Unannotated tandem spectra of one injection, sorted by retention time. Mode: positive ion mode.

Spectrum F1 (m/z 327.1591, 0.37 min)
200.084 | 8; 239.075 | 12; 243.071 | 8;
255.067 | 11; 259.102 | 9; 269.122 | 8;
271.110 | 16; 272.097 | 7; 273.103 | 8;
282.910 | 8; 285.117 | 16; 286.116 | 8;
297.116 | 22; 327.162 | 100

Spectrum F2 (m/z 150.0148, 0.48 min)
91.055 | 9; 118.008 | 13; 126.998 | 16;
131.998 | 12; 134.993 | 10; 150.015 | 100

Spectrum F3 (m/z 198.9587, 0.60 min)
83.086 | 9; 156.028 | 9; 156.961 | 22;
158.002 | 17; 158.971 | 8; 174.973 | 100;
175.971 | 9; 176.016 | 13; 176.979 | 23;
192.980 | 24; 193.946 | 9; 196.050 | 9;
197.016 | 10; 198.962 | 16

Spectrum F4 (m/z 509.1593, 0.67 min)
251.068 | 55; 252.073 | 16; 268.105 | 8;
269.075 | 14; 281.082 | 100; 282.092 | 10;
299.091 | 39; 370.888 | 11; 436.137 | 11;
450.842 | 6; 452.812 | 6; 454.822 | 7;
480.842 | 6; 492.836 | 7

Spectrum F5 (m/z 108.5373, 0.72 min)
77.998 | 42; 87.002 | 100; 96.012 | 50;
103.997 | 39; 105.033 | 46

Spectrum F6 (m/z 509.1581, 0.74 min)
251.067 | 17; 252.070 | 7; 281.079 | 100;
282.085 | 21; 299.088 | 20; 300.107 | 10;
300.922 | 8; 317.897 | 7; 388.899 | 6;
449.801 | 8; 452.812 | 10; 462.948 | 8;
471.824 | 7; 495.293 | 6

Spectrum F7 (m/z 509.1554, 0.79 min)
251.069 | 42; 251.166 | 7; 260.090 | 7;
265.076 | 13; 267.885 | 7; 269.072 | 9;
281.039 | 13; 281.080 | 100; 282.078 | 18;
299.092 | 28; 300.091 | 7; 424.815 | 7;
453.336 | 8; 492.838 | 8

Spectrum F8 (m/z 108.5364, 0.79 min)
89.506 | 13; 95.990 | 14; 96.009 | 14;
98.512 | 100; 106.503 | 13; 106.518 | 12

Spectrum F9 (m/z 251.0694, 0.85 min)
145.101 | 6; 164.981 | 6; 183.939 | 9;
209.952 | 9; 216.936 | 23; 226.918 | 6;
226.958 | 8; 227.966 | 13; 232.923 | 8;
234.944 | 22; 235.951 | 10; 237.942 | 6;
248.950 | 8; 251.069 | 100

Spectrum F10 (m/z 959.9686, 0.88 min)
238.955 | 14; 245.939 | 14; 259.931 | 21;
269.921 | 11; 299.928 | 13; 448.775 | 11;
708.662 | 11; 713.642 | 12; 789.969 | 37;
812.623 | 11; 821.690 | 15; 922.005 | 100;
958.024 | 18; 959.957 | 91

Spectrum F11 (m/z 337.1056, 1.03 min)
95.079 | 9; 123.115 | 8; 163.003 | 10;
200.914 | 10; 230.932 | 13; 276.915 | 8;
291.893 | 12; 293.927 | 12; 295.922 | 8;
299.882 | 8; 314.895 | 12; 315.094 | 13;
316.086 | 10; 337.108 | 100

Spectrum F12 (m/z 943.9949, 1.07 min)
209.268 | 12; 563.765 | 8; 669.807 | 9;
675.210 | 9; 681.204 | 8; 702.749 | 10;
726.328 | 9; 729.706 | 8; 742.625 | 8;
820.242 | 9; 826.943 | 12; 840.681 | 8;
845.689 | 9; 943.991 | 100

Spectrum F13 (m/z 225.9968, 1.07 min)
84.960 | 20; 159.046 | 41; 160.970 | 38;
169.067 | 32; 173.099 | 24; 175.038 | 67;
184.969 | 100; 185.057 | 25; 198.965 | 34;
201.030 | 23; 202.982 | 43; 211.083 | 32;
213.054 | 45; 225.996 | 43

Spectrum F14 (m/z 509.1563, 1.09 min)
251.069 | 57; 252.081 | 10; 269.086 | 6;
280.125 | 7; 281.079 | 100; 282.081 | 18;
298.911 | 6; 299.091 | 29; 311.823 | 7;
322.106 | 6; 361.799 | 7; 408.820 | 8;
408.885 | 6; 491.762 | 7

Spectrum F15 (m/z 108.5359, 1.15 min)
86.904 | 41; 86.974 | 28; 87.005 | 100;
96.009 | 100; 105.016 | 28

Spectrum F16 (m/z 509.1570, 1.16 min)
83.017 | 8; 227.032 | 6; 244.106 | 6;
251.080 | 24; 252.065 | 6; 265.092 | 8;
281.080 | 100; 282.087 | 11; 299.090 | 33;
304.844 | 6; 324.794 | 6; 386.898 | 6;
391.855 | 7; 416.854 | 6

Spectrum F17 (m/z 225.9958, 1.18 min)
88.952 | 23; 148.990 | 36; 166.957 | 31;
170.958 | 27; 175.039 | 100; 184.958 | 20;
187.040 | 81; 187.076 | 20; 206.931 | 25;
207.970 | 23; 209.977 | 30; 211.075 | 72;
213.057 | 63; 214.064 | 55

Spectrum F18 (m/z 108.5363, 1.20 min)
87.004 | 13; 88.509 | 12; 96.011 | 29;
96.511 | 10; 97.513 | 11; 98.511 | 100

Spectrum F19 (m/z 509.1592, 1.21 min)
227.078 | 10; 229.080 | 12; 251.047 | 10;
251.072 | 68; 252.071 | 31; 266.091 | 16;
269.080 | 38; 281.019 | 15; 281.077 | 100;
281.131 | 10; 299.091 | 51; 350.820 | 10;
370.884 | 13; 451.492 | 10

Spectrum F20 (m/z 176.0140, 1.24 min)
106.993 | 34; 123.117 | 43; 124.995 | 54;
141.965 | 30; 155.017 | 39; 156.964 | 100;
159.116 | 28; 164.992 | 66; 174.064 | 49;
176.017 | 20

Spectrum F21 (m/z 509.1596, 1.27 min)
251.069 | 57; 268.114 | 12; 281.082 | 100;
282.083 | 36; 283.083 | 15; 299.089 | 30;
300.111 | 11; 308.914 | 13; 358.297 | 11;
367.902 | 11; 422.685 | 11; 435.485 | 11;
480.865 | 14; 490.168 | 11

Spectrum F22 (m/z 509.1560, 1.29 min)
251.070 | 64; 265.083 | 20; 265.109 | 18;
269.081 | 35; 281.078 | 100; 282.083 | 28;
299.059 | 12; 299.087 | 30; 370.197 | 18;
392.193 | 12; 401.312 | 14; 429.855 | 13;
470.292 | 13; 474.850 | 13

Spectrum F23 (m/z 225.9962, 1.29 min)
153.072 | 33; 155.088 | 36; 172.051 | 24;
175.042 | 76; 180.951 | 33; 184.969 | 100;
185.062 | 43; 186.008 | 29; 186.956 | 34;
200.053 | 39; 207.988 | 58; 213.058 | 60;
214.063 | 54; 214.940 | 25

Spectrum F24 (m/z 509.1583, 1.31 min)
251.026 | 14; 251.071 | 71; 265.077 | 21;
281.078 | 100; 299.087 | 42; 300.103 | 15;
345.294 | 10; 361.143 | 10; 393.388 | 10;
397.800 | 11; 436.835 | 10; 448.805 | 10;
464.839 | 18; 469.839 | 12

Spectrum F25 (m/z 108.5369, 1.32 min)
86.006 | 6; 87.005 | 22; 96.010 | 11;
98.490 | 5; 98.512 | 100; 106.529 | 6

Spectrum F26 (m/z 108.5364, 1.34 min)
78.002 | 16; 96.009 | 9; 97.515 | 11;
98.512 | 100; 99.017 | 6

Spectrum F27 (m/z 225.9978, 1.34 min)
117.069 | 42; 147.043 | 34; 155.087 | 71;
160.926 | 30; 160.972 | 34; 165.071 | 56;
175.038 | 77; 184.968 | 95; 184.995 | 45;
185.064 | 34; 211.073 | 35; 213.056 | 100;
214.063 | 81; 225.997 | 32

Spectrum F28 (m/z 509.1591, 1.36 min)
229.092 | 12; 230.095 | 12; 251.061 | 51;
259.099 | 21; 260.850 | 13; 265.088 | 24;
279.176 | 13; 279.248 | 18; 281.025 | 29;
281.077 | 100; 299.090 | 35; 346.923 | 20;
374.786 | 17; 445.280 | 12

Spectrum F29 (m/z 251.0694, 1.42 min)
114.035 | 14; 115.955 | 7; 174.971 | 8;
182.911 | 7; 198.926 | 9; 203.948 | 7;
209.963 | 7; 217.160 | 8; 229.102 | 14;
230.084 | 8; 231.940 | 8; 232.931 | 8;
234.943 | 20; 251.068 | 100

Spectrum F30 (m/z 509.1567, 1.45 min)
251.072 | 19; 265.080 | 9; 269.080 | 29;
281.079 | 100; 282.083 | 8; 299.093 | 40;
337.110 | 9; 351.372 | 10; 358.373 | 8;
401.972 | 8; 432.930 | 8; 452.787 | 8;
466.815 | 8; 474.797 | 8

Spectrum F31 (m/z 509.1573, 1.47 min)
251.070 | 38; 252.074 | 29; 265.062 | 15;
265.091 | 13; 269.087 | 21; 281.081 | 100;
282.088 | 41; 285.109 | 11; 299.092 | 45;
341.395 | 13; 375.159 | 15; 421.180 | 11;
437.298 | 13; 498.418 | 17

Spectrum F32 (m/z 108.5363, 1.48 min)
77.996 | 28; 87.005 | 51; 96.011 | 100;
99.950 | 19; 105.017 | 39

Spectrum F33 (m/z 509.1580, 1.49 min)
251.072 | 49; 269.072 | 31; 280.135 | 12;
281.079 | 100; 282.080 | 33; 284.970 | 11;
290.909 | 12; 299.090 | 50; 323.117 | 14;
368.904 | 12; 387.799 | 12; 408.828 | 11;
428.801 | 11; 446.853 | 12

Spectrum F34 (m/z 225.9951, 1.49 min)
129.071 | 45; 131.045 | 32; 134.941 | 27;
166.963 | 29; 173.062 | 58; 175.041 | 41;
183.991 | 28; 184.049 | 34; 184.971 | 100;
187.031 | 29; 197.064 | 27; 201.090 | 61;
214.064 | 60; 225.997 | 70

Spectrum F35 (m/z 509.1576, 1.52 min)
230.093 | 8; 251.025 | 8; 251.070 | 51;
257.037 | 10; 265.089 | 18; 267.097 | 13;
269.085 | 12; 269.110 | 9; 281.081 | 100;
282.090 | 32; 299.091 | 33; 406.487 | 8;
492.862 | 7; 498.492 | 8

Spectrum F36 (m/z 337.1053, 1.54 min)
151.016 | 6; 158.927 | 5; 173.068 | 11;
241.823 | 7; 273.877 | 7; 285.058 | 6;
288.889 | 6; 293.078 | 6; 294.913 | 12;
305.018 | 10; 312.935 | 15; 317.933 | 5;
332.936 | 6; 337.105 | 100

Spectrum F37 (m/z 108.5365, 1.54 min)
77.998 | 20; 87.005 | 100; 96.011 | 33;
103.996 | 13

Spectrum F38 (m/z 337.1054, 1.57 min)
173.060 | 7; 287.018 | 8; 290.903 | 5;
294.920 | 14; 295.813 | 6; 295.907 | 7;
296.919 | 8; 297.903 | 5; 300.892 | 5;
308.096 | 5; 308.907 | 5; 312.928 | 16;
318.083 | 10; 337.104 | 100

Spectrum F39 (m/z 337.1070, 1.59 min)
176.116 | 4; 200.888 | 5; 229.087 | 4;
235.083 | 4; 286.895 | 5; 294.022 | 5;
294.916 | 10; 295.974 | 4; 312.928 | 13;
314.921 | 6; 317.080 | 5; 318.033 | 5;
335.075 | 6; 337.108 | 100

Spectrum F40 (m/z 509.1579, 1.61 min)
206.928 | 10; 251.073 | 31; 252.069 | 12;
268.123 | 10; 269.078 | 18; 281.038 | 17;
281.082 | 100; 282.050 | 16; 282.086 | 27;
299.095 | 32; 300.094 | 13; 371.896 | 9;
429.355 | 9; 440.283 | 11

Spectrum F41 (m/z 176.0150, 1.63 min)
125.003 | 61; 140.955 | 64; 147.983 | 83;
155.090 | 53; 156.962 | 72; 157.963 | 67;
170.043 | 100

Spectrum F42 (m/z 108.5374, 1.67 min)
87.036 | 21; 87.122 | 18; 96.013 | 100;
105.011 | 57

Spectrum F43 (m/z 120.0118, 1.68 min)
78.988 | 9; 96.988 | 11; 102.014 | 5;
115.006 | 17; 116.022 | 13; 120.011 | 100

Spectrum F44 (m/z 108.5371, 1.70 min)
87.005 | 34; 96.009 | 100; 98.017 | 23;
99.011 | 34; 105.023 | 28

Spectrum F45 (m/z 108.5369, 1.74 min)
87.004 | 11; 89.507 | 12; 96.010 | 17;
97.508 | 13; 98.512 | 100; 98.549 | 5;
99.518 | 12

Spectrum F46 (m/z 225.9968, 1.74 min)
128.061 | 33; 138.968 | 25; 155.086 | 24;
166.949 | 23; 167.082 | 25; 169.067 | 56;
170.038 | 24; 175.037 | 88; 181.020 | 45;
184.971 | 100; 186.067 | 43; 202.081 | 39;
207.992 | 25; 213.056 | 56

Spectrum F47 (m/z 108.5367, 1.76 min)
87.004 | 14; 87.467 | 4; 96.012 | 15;
97.517 | 19; 98.512 | 100; 98.713 | 6;
98.769 | 9; 106.514 | 7

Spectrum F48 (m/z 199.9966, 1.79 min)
95.046 | 16; 106.992 | 23; 138.960 | 23;
157.978 | 19; 158.000 | 30; 171.102 | 14;
174.986 | 19; 175.972 | 26; 176.045 | 14;
176.976 | 68; 177.973 | 16; 178.980 | 14;
194.989 | 35; 199.998 | 100

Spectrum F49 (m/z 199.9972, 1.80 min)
158.007 | 43; 158.965 | 22; 167.038 | 14;
175.973 | 15; 176.014 | 40; 176.978 | 68;
180.111 | 15; 185.054 | 25; 194.051 | 15;
194.991 | 26; 196.995 | 17; 197.019 | 21;
197.057 | 13; 199.996 | 100

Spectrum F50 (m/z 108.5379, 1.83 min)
87.004 | 95; 96.009 | 100; 98.024 | 33;
104.035 | 26

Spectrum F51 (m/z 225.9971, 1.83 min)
152.956 | 27; 159.042 | 34; 171.042 | 22;
174.990 | 25; 175.022 | 30; 175.040 | 30;
184.967 | 100; 187.037 | 44; 190.057 | 22;
199.041 | 25; 201.053 | 44; 213.054 | 32;
214.061 | 38; 215.041 | 30

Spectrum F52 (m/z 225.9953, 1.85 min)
128.055 | 20; 158.075 | 45; 171.032 | 23;
173.051 | 23; 174.986 | 23; 175.039 | 78;
184.970 | 82; 194.946 | 20; 200.047 | 34;
201.058 | 26; 211.003 | 23; 213.056 | 100;
214.065 | 24; 224.065 | 26

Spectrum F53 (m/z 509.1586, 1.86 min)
221.071 | 6; 230.094 | 7; 245.115 | 8;
251.042 | 7; 251.075 | 19; 265.083 | 10;
269.079 | 6; 281.080 | 100; 282.081 | 10;
299.089 | 26; 367.402 | 7; 447.838 | 7;
458.811 | 7; 500.802 | 8

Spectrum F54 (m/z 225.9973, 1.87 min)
145.928 | 24; 147.045 | 24; 156.976 | 35;
159.046 | 24; 169.066 | 28; 175.038 | 100;
176.988 | 29; 184.962 | 49; 187.041 | 54;
202.980 | 42; 207.985 | 27; 213.057 | 97;
214.063 | 38; 225.994 | 36

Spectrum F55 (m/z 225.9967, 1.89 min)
145.102 | 31; 158.073 | 36; 165.087 | 28;
166.958 | 26; 170.075 | 24; 174.989 | 32;
175.042 | 42; 184.964 | 100; 185.927 | 24;
202.987 | 29; 204.969 | 62; 207.990 | 80;
213.052 | 50; 214.071 | 26

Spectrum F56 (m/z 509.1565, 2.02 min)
173.012 | 10; 251.068 | 19; 269.078 | 42;
281.079 | 100; 282.080 | 23; 299.094 | 30;
300.099 | 11; 325.349 | 12; 340.811 | 16;
344.900 | 11; 388.021 | 11; 437.342 | 11;
441.399 | 11; 448.298 | 12

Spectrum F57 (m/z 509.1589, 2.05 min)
251.070 | 46; 265.083 | 12; 266.058 | 9;
267.106 | 9; 269.083 | 14; 281.016 | 8;
281.079 | 100; 282.080 | 16; 299.096 | 14;
372.384 | 8; 424.857 | 8; 435.839 | 9;
446.100 | 8; 502.651 | 9

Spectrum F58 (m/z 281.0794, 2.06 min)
149.031 | 9; 184.084 | 7; 209.990 | 5;
211.956 | 9; 228.939 | 19; 230.929 | 9;
233.883 | 7; 241.075 | 6; 244.934 | 5;
258.928 | 7; 273.038 | 7; 281.081 | 100

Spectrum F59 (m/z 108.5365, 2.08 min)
87.003 | 47; 89.507 | 14; 95.064 | 5;
95.202 | 7; 96.006 | 13; 97.534 | 13;
98.512 | 100; 100.475 | 16

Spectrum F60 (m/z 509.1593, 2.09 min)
251.071 | 63; 252.066 | 17; 259.096 | 15;
265.100 | 22; 269.079 | 25; 281.084 | 100;
282.080 | 28; 299.087 | 39; 299.121 | 15;
322.106 | 13; 356.878 | 17; 392.133 | 12;
428.835 | 13; 473.825 | 11

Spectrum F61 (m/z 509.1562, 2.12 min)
251.069 | 21; 265.084 | 19; 281.080 | 100;
299.050 | 8; 299.094 | 36; 310.915 | 8;
322.109 | 10; 365.857 | 9; 388.889 | 17;
444.847 | 8; 450.913 | 8; 457.839 | 8;
467.840 | 9; 479.919 | 8

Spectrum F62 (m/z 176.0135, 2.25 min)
103.997 | 98; 120.953 | 67; 125.005 | 55;
138.952 | 60; 150.019 | 100; 153.039 | 95;
156.963 | 60; 158.002 | 87; 164.968 | 100

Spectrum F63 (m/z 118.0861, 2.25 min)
96.992 | 9; 118.087 | 100

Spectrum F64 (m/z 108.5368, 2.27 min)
78.002 | 21; 86.005 | 10; 87.005 | 100;
88.953 | 12; 96.011 | 49; 99.942 | 13

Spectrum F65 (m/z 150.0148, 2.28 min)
101.023 | 11; 105.035 | 11; 118.014 | 13;
128.018 | 9; 132.002 | 6; 134.094 | 11;
150.014 | 100

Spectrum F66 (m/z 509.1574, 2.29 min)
75.088 | 9; 130.049 | 10; 161.028 | 11;
251.066 | 49; 269.083 | 39; 281.080 | 100;
282.086 | 27; 299.093 | 45; 300.089 | 11;
303.901 | 12; 319.977 | 12; 325.819 | 9;
461.855 | 12; 462.985 | 12

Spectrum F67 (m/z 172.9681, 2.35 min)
102.964 | 12; 125.987 | 13; 131.930 | 23;
141.961 | 8; 142.986 | 13; 148.024 | 10;
150.015 | 100; 151.015 | 19; 152.033 | 6;
162.008 | 8; 170.048 | 15

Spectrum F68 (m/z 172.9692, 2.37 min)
97.064 | 10; 102.971 | 11; 122.021 | 8;
132.004 | 9; 133.982 | 13; 139.987 | 11;
142.187 | 11; 142.985 | 16; 143.999 | 9;
149.093 | 12; 150.014 | 100; 161.027 | 12;
163.967 | 16; 172.970 | 21

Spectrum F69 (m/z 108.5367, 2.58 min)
86.006 | 37; 87.004 | 45; 88.914 | 53;
95.011 | 39; 96.011 | 100

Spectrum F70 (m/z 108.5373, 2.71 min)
87.004 | 13; 93.018 | 6; 96.012 | 13;
97.512 | 5; 98.512 | 100

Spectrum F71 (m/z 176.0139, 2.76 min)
102.970 | 56; 125.003 | 67; 132.005 | 56;
137.093 | 81; 141.954 | 83; 148.999 | 44;
150.017 | 61; 156.963 | 100

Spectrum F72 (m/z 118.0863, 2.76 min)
76.918 | 16; 118.087 | 100

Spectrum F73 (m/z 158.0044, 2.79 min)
97.011 | 15; 97.971 | 15; 105.935 | 11;
106.993 | 34; 120.956 | 15; 125.004 | 40;
133.979 | 100; 134.980 | 21; 135.946 | 12;
142.984 | 94; 158.002 | 9

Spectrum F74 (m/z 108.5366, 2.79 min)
87.003 | 19; 88.510 | 6; 96.010 | 13;
97.513 | 7; 98.512 | 100

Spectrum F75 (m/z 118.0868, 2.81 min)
115.505 | 9; 118.085 | 100

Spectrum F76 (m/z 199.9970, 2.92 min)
106.992 | 13; 117.936 | 16; 140.123 | 14;
140.960 | 13; 157.962 | 22; 158.005 | 27;
158.967 | 17; 175.975 | 26; 176.015 | 15;
176.042 | 20; 176.978 | 100; 185.029 | 13;
185.048 | 22; 199.997 | 86

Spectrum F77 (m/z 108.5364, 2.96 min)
87.005 | 26; 95.012 | 16; 96.009 | 100;
101.026 | 16; 105.004 | 24

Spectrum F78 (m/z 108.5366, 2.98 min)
87.005 | 100; 90.946 | 66; 99.014 | 95

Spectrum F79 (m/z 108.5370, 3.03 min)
87.004 | 66; 96.010 | 100; 99.013 | 71;
106.029 | 52

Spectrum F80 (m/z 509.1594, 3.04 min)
83.031 | 8; 229.081 | 10; 251.069 | 100;
267.101 | 18; 269.084 | 11; 280.996 | 13;
281.070 | 63; 282.083 | 14; 299.089 | 38;
431.939 | 8; 442.851 | 9; 443.853 | 8;
468.785 | 8; 484.318 | 8

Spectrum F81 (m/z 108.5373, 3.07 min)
87.004 | 20; 96.273 | 4; 97.516 | 10;
98.512 | 100

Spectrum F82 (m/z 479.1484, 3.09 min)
163.061 | 8; 222.063 | 8; 223.925 | 10;
224.923 | 9; 251.070 | 100; 252.072 | 14;
269.079 | 37; 291.906 | 8; 292.068 | 8;
405.798 | 8; 408.326 | 8; 415.844 | 14;
427.797 | 9; 430.871 | 9

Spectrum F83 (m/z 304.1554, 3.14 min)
117.073 | 7; 203.935 | 11; 219.986 | 7;
230.085 | 15; 235.952 | 7; 259.097 | 100;
259.232 | 12; 263.907 | 19; 272.069 | 17;
280.985 | 9; 281.077 | 21; 281.915 | 16;
295.097 | 12; 297.932 | 7

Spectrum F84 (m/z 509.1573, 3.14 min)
135.114 | 12; 251.069 | 74; 265.059 | 16;
267.105 | 29; 269.080 | 16; 270.081 | 16;
281.082 | 100; 289.096 | 12; 299.093 | 59;
336.871 | 12; 388.897 | 13; 442.851 | 13;
477.888 | 13; 482.917 | 14

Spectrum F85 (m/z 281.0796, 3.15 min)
116.988 | 7; 120.979 | 5; 149.025 | 6;
191.026 | 5; 211.960 | 12; 228.935 | 4;
234.032 | 5; 256.302 | 7; 258.001 | 8;
265.255 | 6; 270.067 | 8; 277.023 | 4;
279.148 | 3; 281.081 | 100

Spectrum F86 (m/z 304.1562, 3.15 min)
84.957 | 13; 113.096 | 11; 174.970 | 12;
189.057 | 13; 213.055 | 11; 219.103 | 13;
240.931 | 12; 249.110 | 14; 259.097 | 100;
260.114 | 17; 266.055 | 15; 272.073 | 19;
290.044 | 14; 290.089 | 21

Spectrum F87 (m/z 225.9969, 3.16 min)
131.048 | 21; 155.090 | 18; 166.870 | 18;
175.039 | 100; 181.017 | 25; 184.969 | 93;
185.965 | 17; 186.066 | 21; 186.969 | 27;
187.039 | 22; 200.047 | 21; 201.094 | 18;
210.971 | 21; 213.060 | 58

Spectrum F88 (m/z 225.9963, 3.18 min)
121.031 | 30; 168.061 | 26; 175.023 | 32;
175.040 | 61; 178.982 | 31; 183.015 | 30;
184.963 | 69; 186.068 | 29; 200.044 | 27;
207.983 | 30; 208.983 | 27; 211.071 | 27;
214.065 | 41; 225.998 | 100

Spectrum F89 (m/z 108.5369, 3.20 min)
78.001 | 100; 87.004 | 88; 96.009 | 39;
98.010 | 43

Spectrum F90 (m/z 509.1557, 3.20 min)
177.058 | 11; 213.052 | 12; 226.955 | 11;
229.085 | 17; 251.069 | 43; 251.108 | 10;
252.071 | 22; 265.077 | 29; 281.079 | 100;
299.094 | 41; 321.079 | 12; 354.888 | 13;
388.894 | 14; 498.996 | 13

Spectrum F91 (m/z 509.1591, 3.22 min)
226.122 | 19; 251.068 | 72; 265.080 | 30;
268.105 | 17; 269.079 | 26; 281.081 | 100;
282.081 | 18; 298.987 | 15; 299.091 | 35;
308.913 | 13; 415.509 | 13; 419.810 | 14;
445.446 | 16; 450.914 | 15

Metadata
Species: Citrus sinensis
Mass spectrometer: maXis 4G
Preparation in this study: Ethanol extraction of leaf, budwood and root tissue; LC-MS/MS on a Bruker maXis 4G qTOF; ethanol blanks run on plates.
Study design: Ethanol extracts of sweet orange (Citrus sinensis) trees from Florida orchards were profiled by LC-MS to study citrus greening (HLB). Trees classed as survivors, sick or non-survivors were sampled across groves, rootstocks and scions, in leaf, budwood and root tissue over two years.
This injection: material: Leaf; health: Survivor; extract: ethanol; genotype: rootstock Sour Orange; setting: orchard grove; disease rating: 1.5; strain: Parson Brown scion
Study: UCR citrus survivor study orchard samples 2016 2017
